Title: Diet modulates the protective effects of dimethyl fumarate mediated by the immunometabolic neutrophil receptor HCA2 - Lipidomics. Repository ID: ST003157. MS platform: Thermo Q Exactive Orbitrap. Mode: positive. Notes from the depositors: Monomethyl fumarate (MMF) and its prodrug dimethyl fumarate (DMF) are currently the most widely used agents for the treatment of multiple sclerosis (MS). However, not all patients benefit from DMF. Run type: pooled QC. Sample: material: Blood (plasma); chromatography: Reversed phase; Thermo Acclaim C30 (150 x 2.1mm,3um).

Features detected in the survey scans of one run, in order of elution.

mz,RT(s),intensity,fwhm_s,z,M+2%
1306.248,1337,9.0e5,7,1,45
1350.291,1337,4.9e5,8,1,-
1985.870,1337,3.0e5,8,1,81
1979.814,1337,2.5e5,8,-,-
2007.861,1337,2.3e5,6,-,-
911.847,1337,2.1e5,11,1,-
906.891,1337,2.0e5,11,1,-
1040.963,1337,1.8e5,14,-,-
706.853,1337,1.2e5,357,-,-
1974.886,1337,1.2e5,7,-,-
633.618,1337,1.1e5,10,-,-
1323.274,1339,4.8e6,8,1,47
1980.841,1339,1.6e6,8,1,-
675.609,1339,1.1e6,9,1,12
670.653,1339,9.4e5,8,1,10
1975.891,1339,7.4e5,7,1,-
607.606,1339,2.2e5,9,1,-
880.878,1339,1.8e5,8,1,28
932.907,1339,1.6e5,11,1,-
692.838,1339,1.4e5,184,-,-
1021.974,1339,1.4e5,7,-,-
1348.196,1339,1.2e5,9,1,80
774.840,1339,1.1e5,531,-,-
996.939,1339,1.1e5,17,1,-
1263.195,1340,1.2e6,9,1,50
673.654,1340,2.7e5,12,1,-
1268.150,1340,2.5e5,9,-,-
888.881,1340,2.1e5,10,1,-
885.831,1340,1.9e5,10,1,-
950.917,1342,1.1e6,13,1,20
946.923,1342,1.1e6,15,1,21
976.933,1342,1.0e6,10,1,-
951.878,1342,6.9e5,13,1,26
1002.948,1342,4.8e5,13,1,-
955.872,1342,3.6e5,13,1,23
981.889,1342,3.2e5,11,1,-
862.864,1342,2.7e5,12,1,25
1028.964,1342,2.4e5,12,1,-
867.820,1342,1.6e5,12,1,-
1343.246,1342,1.6e5,13,1,-
1007.904,1342,1.5e5,13,1,-
1080.999,1342,1.3e5,8,1,-
647.638,1344,9.0e5,11,1,-
972.938,1344,4.5e5,13,1,-
977.893,1344,3.0e5,15,1,-
836.848,1344,1.2e5,11,1,-
1213.000,1344,1.2e5,8,1,-
925.863,1346,1.4e6,10,1,19
920.908,1346,1.4e6,8,1,20
675.668,1346,1.3e5,10,1,-
621.623,1347,1.3e6,8,1,11
316.188,1347,4.1e5,902,1,-
899.847,1349,8.5e5,10,1,20
894.892,1349,6.9e5,10,1,22
649.654,1349,2.5e5,11,1,-
1068.998,1349,2.0e5,14,1,-
1016.966,1350,6.3e5,13,1,28
1042.982,1350,3.1e5,11,1,-
1021.921,1350,2.5e5,12,1,27
1047.936,1350,1.4e5,11,1,-
990.950,1352,1.1e6,9,1,25
995.906,1352,4.4e5,11,1,24
1095.013,1352,2.9e5,9,1,-
1099.969,1352,1.3e5,9,1,-
965.938,1354,5.2e5,11,1,7
969.890,1354,3.2e5,9,1,23
1331.260,1357,4.6e5,9,1,59
1030.981,1358,1.8e5,15,1,-
1336.213,1358,1.3e5,9,1,52
1004.965,1360,2.4e5,13,1,-
1056.997,1360,1.2e5,12,1,-
978.949,1361,2.7e5,15,1,20
974.955,1361,2.0e5,15,1,-
979.909,1361,1.6e5,17,1,-
1109.029,1361,1.2e5,9,1,-
953.894,1364,4.2e5,10,1,23
948.939,1364,3.9e5,10,1,23
675.669,1364,1.6e5,11,1,-
1044.997,1367,4.8e5,12,1,26
1071.012,1367,3.8e5,12,1,29
1097.028,1367,3.6e5,11,1,34
649.654,1367,3.2e5,9,1,9
922.922,1367,2.6e5,9,1,28
1049.952,1367,1.8e5,12,1,30
1075.967,1367,1.7e5,11,1,30
1101.984,1367,1.5e5,9,1,28
1018.981,1368,4.4e5,11,1,28
927.877,1368,3.2e5,9,1,23
1023.936,1368,1.9e5,11,1,25
913.934,1368,1.3e5,89,1,-
1123.044,1370,3.2e5,9,1,-
1127.999,1370,1.3e5,9,1,38
992.964,1372,3.3e5,10,1,22
997.919,1372,1.3e5,10,1,-
1111.044,1376,1.4e5,9,1,33
1059.012,1376,1.3e5,12,1,-
1085.028,1377,1.2e5,13,1,-
1073.028,1385,3.6e5,11,1,28
1077.984,1385,1.7e5,11,1,24
1099.044,1386,3.6e5,11,1,32
1125.060,1386,3.1e5,10,1,35
1103.999,1386,1.7e5,13,1,29
1130.015,1386,1.5e5,8,1,28
1047.012,1387,2.0e5,12,1,31
1020.996,1392,3.1e5,10,1,27
1025.950,1392,1.4e5,10,1,31
941.964,1399,1.3e5,113,-,-
1127.075,1402,2.2e5,13,1,37
1132.029,1402,1.2e5,13,1,36
1101.059,1403,2.7e5,10,1,34
1106.015,1403,1.3e5,10,1,33
671.576,1496,1.6e5,6,1,-
695.576,1511,5.9e5,6,1,-
876.804,1511,5.9e5,6,1,21
874.789,1511,5.4e5,6,1,-
900.805,1511,3.5e5,6,1,-
898.790,1511,3.1e5,6,1,-
872.774,1511,3.1e5,6,1,-
881.760,1511,2.7e5,6,1,-
879.744,1511,2.6e5,6,1,-
829.800,1511,2.1e5,7,1,-
848.773,1511,2.0e5,6,1,-
671.576,1511,2.0e5,6,1,-
905.760,1511,1.6e5,6,1,-
877.729,1511,1.5e5,6,1,-
903.746,1511,1.5e5,6,1,-
850.788,1511,1.4e5,6,1,-
577.521,1511,1.4e5,6,-,-
695.575,1575,1.6e5,6,1,-
695.575,1640,1.5e5,10,1,-
413.266,1703,1.2e5,884,-,-
685.436,1704,1.2e5,839,-,-
495.905,1943,2.0e5,7,-,-
593.530,2044,1.5e5,732,-,-
509.884,2092,1.6e5,12,-,-
465.467,2136,2.0e5,410,-,-
608.616,2168,3.2e5,388,-,-
493.499,2168,2.1e5,368,-,-
581.587,2179,1.7e5,377,-,-
509.920,2180,2.3e5,8,1,-
541.873,2180,1.6e5,8,-,-
548.558,2180,1.5e5,324,1,-
587.915,2180,1.4e5,8,-,-
464.464,2190,5.9e5,425,-,-
492.496,2190,5.4e5,419,-,-
552.553,2190,5.4e5,412,1,-
524.522,2190,4.7e5,391,1,-
580.584,2190,3.6e5,413,-,-
520.527,2190,2.6e5,357,1,-
692.710,2190,1.4e5,352,1,15
637.650,2190,1.2e5,355,1,-
609.619,2191,1.6e5,349,-,-
636.647,2195,2.4e5,390,-,-
664.678,2198,1.9e5,377,-,-
876.797,2202,2.0e5,5,1,-
881.756,2202,1.4e5,5,-,-
538.538,2202,1.4e5,367,1,-
621.562,2202,1.2e5,697,-,-
920.839,2204,9.3e5,8,1,-
852.852,2204,9.2e5,8,1,-
988.827,2204,8.9e5,8,1,-
566.887,2204,8.7e5,8,1,-
634.874,2204,8.5e5,8,1,-
716.877,2204,8.5e5,8,1,-
702.862,2204,8.0e5,8,1,-
256.299,2204,7.8e5,8,1,-
784.864,2204,7.6e5,8,1,-
1056.814,2204,7.3e5,8,1,-
648.890,2204,7.3e5,8,1,-
770.849,2204,7.2e5,8,1,-
580.903,2204,7.1e5,8,1,-
838.836,2204,6.8e5,8,1,5
498.900,2204,6.8e5,8,-,-
430.912,2204,6.8e5,8,1,-
906.823,2204,6.5e5,8,1,-
1124.802,2204,6.2e5,8,1,-
974.811,2204,6.0e5,8,1,-
444.928,2204,5.8e5,10,1,-
512.915,2204,5.8e5,8,1,-
1042.799,2204,5.2e5,8,1,-
1260.776,2204,4.1e5,8,1,-
1192.789,2204,4.1e5,8,1,-
1002.844,2204,4.1e5,8,1,-
1110.785,2204,4.0e5,8,1,-
866.868,2204,3.9e5,8,1,-
1070.831,2204,3.9e5,8,-,-
934.855,2204,3.6e5,8,-,-
1138.818,2204,3.5e5,8,1,-
798.880,2204,3.3e5,8,-,-
730.893,2204,3.1e5,10,-,-
1206.807,2204,3.0e5,8,1,-
1178.772,2204,3.0e5,8,-,-
594.918,2204,3.0e5,10,-,-
662.905,2204,2.7e5,10,-,-
954.833,2204,2.6e5,8,-,-
1328.765,2204,2.6e5,8,-,-
1274.793,2204,2.4e5,8,1,-
1246.759,2204,2.4e5,8,1,-
886.846,2204,2.2e5,8,-,-
526.931,2204,2.1e5,10,-,-
510.506,2204,2.1e5,129,1,-
879.837,2204,2.0e5,7,-,-
981.818,2204,2.0e5,14,-,-
482.474,2204,2.0e5,8,1,-
1342.782,2204,1.9e5,8,1,-
1090.807,2204,1.9e5,14,-,-
1022.820,2204,1.9e5,8,-,-
458.944,2204,1.9e5,10,-,-
1464.739,2204,1.9e5,13,-,-
1396.751,2204,1.8e5,9,-,-
777.857,2204,1.7e5,7,-,-
750.870,2204,1.7e5,10,-,-
743.863,2204,1.7e5,11,-,-
913.832,2204,1.7e5,8,-,-
1015.813,2204,1.6e5,9,1,-
811.850,2204,1.6e5,10,-,-
947.824,2204,1.6e5,12,-,-
818.858,2204,1.5e5,6,-,-
1314.750,2204,1.4e5,8,-,-
709.870,2204,1.4e5,11,-,-
1158.799,2204,1.3e5,12,-,-
1097.817,2204,1.3e5,8,1,-
362.925,2204,1.2e5,8,-,-
880.885,2204,1.2e5,11,-,-
845.844,2204,1.2e5,8,-,-
1016.860,2204,1.1e5,8,-,-
353.026,2207,3.0e5,8,-,-
396.990,2207,2.6e5,9,-,-
523.899,2207,1.4e5,11,-,-
622.893,2207,1.4e5,14,-,-
569.904,2207,1.3e5,14,-,-
331.044,2209,4.3e5,9,1,-
411.093,2209,2.7e5,11,-,-
540.890,2209,1.5e5,14,-,-
337.074,2209,1.5e5,8,-,-
485.113,2210,1.3e5,10,-,-
608.877,2212,1.4e5,12,-,-
495.871,2227,1.2e5,10,1,-
541.877,2227,1.2e5,8,1,-
508.826,2260,2.4e5,7,-,-
527.856,2260,2.2e5,12,1,-
522.841,2260,1.9e5,7,-,-
407.043,2260,1.9e5,11,-,-
407.007,2260,1.6e5,11,-,-
504.832,2260,1.4e5,7,-,-
